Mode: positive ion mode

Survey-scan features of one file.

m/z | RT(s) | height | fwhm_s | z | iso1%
243.889 | 933 | 6.3e1 | 5 | - | -
243.893 | 937 | 6.9e1 | 20 | - | -
406.338 | 940 | 8.8e1 | 8 | - | -
338.350 | 941 | 1.9e2 | 13 | 1 | 32
564.563 | 942 | 6.3e1 | 7 | - | -
552.560 | 944 | 6.3e1 | 39 | - | -
580.586 | 944 | 6.0e1 | 10 | 1 | 49
564.553 | 946 | 6.9e1 | 7 | - | -
566.575 | 946 | 6.5e1 | 7 | - | -
395.232 | 946 | 2.1e2 | 4 | - | -
406.340 | 946 | 7.8e1 | 6 | 1 | 28
606.601 | 946 | 6.8e1 | 7 | - | -
397.225 | 947 | 8.5e1 | 4 | - | -
139.992 | 947 | 7.7e1 | 17 | - | -
578.580 | 948 | 6.6e1 | 8 | - | -
592.588 | 952 | 6.6e1 | 16 | - | -
594.602 | 953 | 6.0e1 | 16 | - | -
604.582 | 954 | 5.9e1 | 4 | - | -
578.573 | 955 | 6.3e1 | 5 | - | -
566.572 | 956 | 7.1e1 | 14 | - | -
552.555 | 956 | 6.1e1 | 10 | - | -
284.298 | 957 | 8.6e2 | 4 | - | -
285.305 | 957 | 2.4e2 | 4 | - | -
338.347 | 957 | 6.3e1 | 6 | - | -
250.187 | 959 | 8.3e1 | 3 | - | -
578.570 | 959 | 6.7e1 | 22 | - | -
228.204 | 960 | 8.1e1 | 5 | - | -
310.294 | 961 | 2.2e3 | 3 | - | -
311.317 | 961 | 1.1e3 | 5 | 1 | 15
310.742 | 961 | 1.7e2 | 4 | - | -
310.820 | 961 | 1.0e2 | 3 | - | -
620.618 | 961 | 9.7e1 | 9 | 1 | 40
293.292 | 961 | 2.4e2 | 5 | 1 | 24
367.297 | 961 | 1.1e2 | 3 | - | -
222.154 | 961 | 7.9e1 | 5 | - | -
580.589 | 962 | 6.8e1 | 18 | - | -
566.571 | 966 | 7.3e1 | 7 | 1 | 50
606.603 | 968 | 6.1e1 | 15 | - | -
634.637 | 968 | 6.0e1 | 5 | - | -
568.589 | 969 | 5.9e1 | 8 | - | -
290.218 | 970 | 9.8e1 | 4 | - | -
336.326 | 970 | 1.5e3 | 3 | - | -
337.337 | 970 | 4.5e2 | 4 | - | -
319.307 | 970 | 3.8e2 | 4 | 1 | 30
338.348 | 970 | 1.2e2 | 7 | - | -
552.553 | 970 | 6.6e1 | 6 | - | -
564.552 | 974 | 6.2e1 | 12 | - | -
580.583 | 975 | 6.1e1 | 23 | - | -
336.336 | 978 | 2.0e2 | 4 | 1 | 33
594.600 | 978 | 6.3e1 | 7 | - | -
338.347 | 978 | 6.3e1 | 3 | - | -
566.569 | 978 | 6.1e1 | 13 | - | -
610.194 | 984 | 8.1e1 | 11 | - | -
324.336 | 991 | 2.4e2 | 4 | 1 | 27
101.074 | 997 | 1.6e2 | 75 | - | -
413.274 | 999 | 8.5e2 | 4 | 1 | 28
391.292 | 999 | 6.8e2 | 4 | 1 | 30
803.550 | 999 | 1.5e2 | 3 | 1 | 48
149.029 | 1000 | 1.8e2 | 4 | - | -
279.167 | 1000 | 9.4e1 | 5 | - | -
393.305 | 1001 | 2.1e2 | 4 | - | -
371.325 | 1001 | 7.7e1 | 4 | - | -
536.178 | 1008 | 5.9e1 | 6 | 3 | 52
250.186 | 1017 | 2.3e2 | 3 | - | -
226.189 | 1018 | 7.6e1 | 2 | - | -
675.683 | 1019 | 4.9e3 | 3 | 1 | 45
339.336 | 1019 | 2.4e3 | 3 | - | -
338.782 | 1019 | 1.8e3 | 3 | - | -
321.321 | 1019 | 7.2e2 | 5 | 1 | 28
406.337 | 1019 | 5.5e2 | 4 | 1 | 26
338.624 | 1019 | 5.0e2 | 3 | - | -
678.688 | 1019 | 1.2e2 | 6 | - | -
303.312 | 1019 | 9.4e1 | 4 | - | -
697.669 | 1019 | 8.2e1 | 4 | 1 | 68
374.314 | 1020 | 8.3e1 | 4 | - | -
312.333 | 1020 | 3.9e2 | 4 | - | -
228.202 | 1020 | 2.8e2 | 6 | 1 | 14
266.180 | 1020 | 2.7e2 | 6 | - | -
313.342 | 1020 | 1.0e2 | 5 | - | -
284.193 | 1020 | 9.6e1 | 4 | - | -
193.167 | 1020 | 6.9e1 | 5 | - | -
250.183 | 1021 | 3.2e2 | 6 | - | -
251.190 | 1021 | 6.7e1 | 5 | - | -
649.663 | 1021 | 6.2e1 | 4 | - | -
566.563 | 1024 | 6.5e1 | 6 | 1 | 45
763.521 | 1026 | 1.6e2 | 4 | - | -
694.508 | 1026 | 9.7e1 | 5 | 1 | 64
634.632 | 1026 | 6.4e1 | 4 | - | -
662.661 | 1026 | 6.0e1 | 18 | - | -
685.448 | 1026 | 2.4e2 | 5 | 1 | 45
708.523 | 1026 | 2.3e2 | 4 | 1 | 52
663.464 | 1026 | 2.1e2 | 5 | 1 | 43
750.533 | 1027 | 5.0e2 | 5 | 1 | 51
764.546 | 1027 | 3.0e2 | 6 | 1 | 51
742.507 | 1027 | 1.6e2 | 6 | 1 | 54
620.617 | 1027 | 7.1e1 | 7 | - | -
632.613 | 1027 | 6.6e1 | 12 | - | -
622.637 | 1027 | 6.5e1 | 9 | - | -
578.569 | 1028 | 7.2e1 | 11 | - | -
618.599 | 1029 | 6.4e1 | 13 | - | -
594.606 | 1030 | 7.6e1 | 4 | - | -
582.603 | 1030 | 6.1e1 | 4 | - | -
620.625 | 1031 | 7.9e1 | 3 | - | -
550.538 | 1032 | 6.0e1 | 37 | - | -
650.661 | 1033 | 6.8e1 | 9 | - | -
608.620 | 1034 | 7.7e1 | 10 | - | -
592.590 | 1034 | 7.1e1 | 13 | - | -
622.629 | 1034 | 6.6e1 | 13 | - | -
590.569 | 1034 | 5.9e1 | 15 | - | -
620.614 | 1035 | 7.3e1 | 8 | - | -
594.597 | 1035 | 7.3e1 | 6 | - | -
608.610 | 1035 | 6.4e1 | 5 | - | -
564.556 | 1035 | 6.7e1 | 16 | - | -
618.594 | 1036 | 6.2e1 | 4 | - | -
634.625 | 1036 | 6.4e1 | 5 | - | -
618.602 | 1037 | 6.5e1 | 6 | - | -
582.599 | 1037 | 6.1e1 | 13 | - | -
594.605 | 1037 | 7.1e1 | 8 | - | -
592.580 | 1037 | 7.1e1 | 6 | - | -
606.611 | 1038 | 7.3e1 | 5 | - | -
578.562 | 1038 | 6.4e1 | 5 | - | -
622.621 | 1040 | 6.7e1 | 5 | - | -
608.621 | 1041 | 6.5e1 | 4 | - | -
566.567 | 1041 | 6.6e1 | 7 | - | -
634.636 | 1042 | 7.4e1 | 8 | 1 | 66
580.586 | 1042 | 7.1e1 | 30 | 1 | 53
338.348 | 1043 | 1.1e2 | 4 | - | -
648.643 | 1044 | 6.5e1 | 25 | - | -
636.659 | 1045 | 6.5e1 | 3 | - | -
592.582 | 1046 | 7.4e1 | 22 | - | -
622.632 | 1047 | 6.8e1 | 6 | - | -
662.659 | 1049 | 6.0e1 | 11 | - | -
578.569 | 1049 | 6.9e1 | 7 | - | -
636.646 | 1049 | 6.4e1 | 10 | - | -
660.641 | 1049 | 6.1e1 | 14 | - | -
580.591 | 1052 | 6.7e1 | 7 | - | -
606.602 | 1052 | 7.2e1 | 20 | - | -
620.616 | 1053 | 7.1e1 | 5 | - | -
594.596 | 1054 | 7.4e1 | 9 | 1 | 58
622.624 | 1054 | 6.5e1 | 10 | - | -
632.614 | 1055 | 6.5e1 | 7 | - | -
171.191 | 1055 | 2.1e2 | 3 | - | -
100.116 | 1055 | 1.0e2 | 3 | - | -
146.986 | 1056 | 1.8e2 | 7 | - | -
103.960 | 1056 | 1.2e2 | 5 | - | -
102.132 | 1056 | 8.8e1 | 6 | - | -
606.612 | 1057 | 6.5e1 | 3 | - | -
265.973 | 1057 | 7.2e1 | 10 | - | -
594.605 | 1058 | 6.7e1 | 9 | - | -
430.924 | 1058 | 1.1e2 | 11 | - | -
650.644 | 1059 | 6.0e1 | 3 | - | -
566.568 | 1059 | 6.3e1 | 5 | 3 | 86
676.667 | 1059 | 6.0e1 | 3 | - | -
158.971 | 1060 | 8.4e1 | 13 | - | -
362.937 | 1060 | 6.7e1 | 12 | - | -
226.960 | 1060 | 1.6e2 | 13 | - | -
618.595 | 1060 | 6.5e1 | 9 | - | -
498.911 | 1060 | 6.2e1 | 10 | - | -
606.596 | 1062 | 6.7e1 | 8 | - | -
632.607 | 1062 | 6.7e1 | 7 | - | -
604.588 | 1062 | 5.9e1 | 10 | - | -
578.567 | 1063 | 6.0e1 | 6 | - | -
646.633 | 1063 | 6.0e1 | 7 | - | -
158.969 | 1064 | 6.0e1 | 4 | - | -
648.652 | 1064 | 6.0e1 | 4 | - | -
664.671 | 1065 | 6.7e1 | 15 | - | -
620.614 | 1065 | 7.8e1 | 7 | - | -
634.633 | 1065 | 7.4e1 | 22 | 1 | 62
592.592 | 1066 | 7.1e1 | 6 | - | -
610.624 | 1066 | 6.0e1 | 2 | - | -
636.654 | 1066 | 7.2e1 | 5 | - | -
606.607 | 1066 | 7.0e1 | 3 | - | -
634.624 | 1067 | 6.2e1 | 4 | - | -
146.986 | 1068 | 2.3e2 | 9 | - | -
103.961 | 1068 | 1.5e2 | 7 | - | -
445.804 | 1069 | 9.7e1 | 3 | - | -
527.857 | 1069 | 9.4e1 | 3 | - | -
482.832 | 1069 | 6.0e1 | 3 | - | -
149.959 | 1069 | 3.6e2 | 2 | - | -
151.957 | 1069 | 2.3e2 | 2 | - | -
153.957 | 1069 | 1.7e2 | 3 | - | -
308.900 | 1069 | 1.1e2 | 2 | - | -
102.512 | 1069 | 1.0e2 | 2 | - | -
115.970 | 1070 | 1.1e2 | 3 | - | -
144.991 | 1070 | 7.0e1 | 3 | - | -
271.899 | 1070 | 6.4e1 | 3 | - | -
303.896 | 1070 | 1.1e2 | 5 | - | -
165.990 | 1070 | 6.8e1 | 6 | - | -
282.920 | 1071 | 1.1e2 | 4 | - | -
270.895 | 1071 | 1.0e2 | 7 | - | -
274.873 | 1072 | 6.7e1 | 4 | - | -
241.891 | 1073 | 4.6e2 | 6 | 1 | 23
213.896 | 1073 | 8.7e1 | 6 | - | -
131.937 | 1074 | 1.1e2 | 2 | - | -
172.964 | 1074 | 1.0e2 | 3 | - | -
186.965 | 1076 | 1.3e2 | 11 | - | -
182.990 | 1076 | 2.4e2 | 12 | - | -
154.999 | 1076 | 2.2e2 | 20 | - | -
111.983 | 1076 | 1.1e2 | 10 | - | -
158.967 | 1077 | 3.1e2 | 19 | - | -
